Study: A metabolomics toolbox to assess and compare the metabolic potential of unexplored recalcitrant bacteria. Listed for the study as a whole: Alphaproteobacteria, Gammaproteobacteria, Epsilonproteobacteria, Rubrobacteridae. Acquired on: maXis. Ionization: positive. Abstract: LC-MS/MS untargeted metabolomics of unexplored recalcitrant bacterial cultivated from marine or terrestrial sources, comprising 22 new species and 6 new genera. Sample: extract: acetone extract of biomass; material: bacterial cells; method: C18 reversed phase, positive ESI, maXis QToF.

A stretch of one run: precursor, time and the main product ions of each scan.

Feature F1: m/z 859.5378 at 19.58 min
m/z  INTENSITY (%)
242.1119  13
272.1234  23
285.1314  14
329.1575  17
353.1938  13
373.1837  14
397.2209  11
417.2105  11
601.3206  12
701.4082  100
702.4112  44
717.4028  100
718.4061  38
859.5384  18

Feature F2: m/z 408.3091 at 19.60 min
m/z  INTENSITY (%)
81.0184  72
94.0264  20
150.0890  12
164.1049  12
178.1200  17
192.1363  11
206.1513  17
221.1749  31
248.1616  10
250.1779  100
251.1813  12
266.1725  31
283.2633  17
284.2659  8

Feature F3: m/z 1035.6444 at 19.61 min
m/z  INTENSITY (%)
257.1360  6
271.1519  11
485.2723  7
529.2977  6
705.4019  8
777.4211  8
805.4537  6
877.5119  91
878.5148  43
879.5174  11
893.5065  100
894.5100  48
895.5120  14
1035.6405  16

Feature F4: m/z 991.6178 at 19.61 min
m/z  INTENSITY (%)
257.1360  6
271.1512  11
329.1568  7
373.1833  5
441.2466  6
661.3768  6
733.3968  6
833.4858  82
834.4888  35
835.4914  11
849.4803  100
850.4844  43
851.4870  12
991.6160  10

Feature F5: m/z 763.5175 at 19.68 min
m/z  INTENSITY (%)
507.2784  1
763.5181  100

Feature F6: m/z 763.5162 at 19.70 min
m/z  INTENSITY (%)
507.2768  1
763.5165  100

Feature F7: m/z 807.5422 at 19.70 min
m/z  INTENSITY (%)
551.3033  1
807.5430  100

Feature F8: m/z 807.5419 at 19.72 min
m/z  INTENSITY (%)
551.3031  1
807.5445  100

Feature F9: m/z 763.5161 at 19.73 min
m/z  INTENSITY (%)
507.2775  1
763.5168  100

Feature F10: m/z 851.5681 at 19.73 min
m/z  INTENSITY (%)
199.1329  1
595.3304  1
851.5698  100

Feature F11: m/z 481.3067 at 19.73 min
m/z  INTENSITY (%)
89.0596  2
133.0862  1
283.2634  11
284.2667  2
481.3058  100

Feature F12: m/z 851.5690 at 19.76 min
m/z  INTENSITY (%)
199.1331  1
595.3289  1
851.5693  100

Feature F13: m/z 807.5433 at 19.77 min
m/z  INTENSITY (%)
551.3016  1
807.5433  100

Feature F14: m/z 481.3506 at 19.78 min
m/z  INTENSITY (%)
89.0593  1
133.0855  1
283.2634  6
284.2664  2
481.3501  100

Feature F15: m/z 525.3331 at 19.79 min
m/z  INTENSITY (%)
89.0599  1
133.0857  1
283.2631  12
284.2661  3
525.3311  100

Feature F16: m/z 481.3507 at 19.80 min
m/z  INTENSITY (%)
283.2637  2
284.2675  1
481.3508  100

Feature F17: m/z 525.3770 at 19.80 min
m/z  INTENSITY (%)
283.2635  2
284.2673  1
525.3760  100

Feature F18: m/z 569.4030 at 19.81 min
m/z  INTENSITY (%)
283.2628  1
569.4019  100

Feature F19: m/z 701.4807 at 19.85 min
m/z  INTENSITY (%)
419.2248  1
701.4800  100

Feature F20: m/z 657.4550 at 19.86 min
m/z  INTENSITY (%)
657.4544  100
657.8075  1

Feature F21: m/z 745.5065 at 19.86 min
m/z  INTENSITY (%)
463.2508  1
535.2719  1
745.5065  100

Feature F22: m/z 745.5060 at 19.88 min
m/z  INTENSITY (%)
463.2509  1
535.2717  1
745.5071  100

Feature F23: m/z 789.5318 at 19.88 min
m/z  INTENSITY (%)
507.2775  1
579.2979  1
789.5330  100

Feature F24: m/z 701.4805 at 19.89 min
m/z  INTENSITY (%)
419.2248  1
701.4813  100

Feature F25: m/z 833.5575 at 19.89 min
m/z  INTENSITY (%)
551.3041  2
623.3240  1
833.5594  100

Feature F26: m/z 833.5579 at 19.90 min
m/z  INTENSITY (%)
551.3036  2
623.3247  1
637.3420  1
833.5596  100

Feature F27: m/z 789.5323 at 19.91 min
m/z  INTENSITY (%)
507.2766  1
579.2975  1
789.5323  100

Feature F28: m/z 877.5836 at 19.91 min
m/z  INTENSITY (%)
595.3286  2
596.3322  1
667.3492  1
681.3643  1
875.5692  1
877.5845  100

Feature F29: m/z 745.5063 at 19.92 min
m/z  INTENSITY (%)
463.2510  1
535.2726  1
745.5070  100

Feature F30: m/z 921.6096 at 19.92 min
m/z  INTENSITY (%)
639.3555  2
640.3588  1
711.3755  1
725.3918  1
919.5943  1
921.6109  100
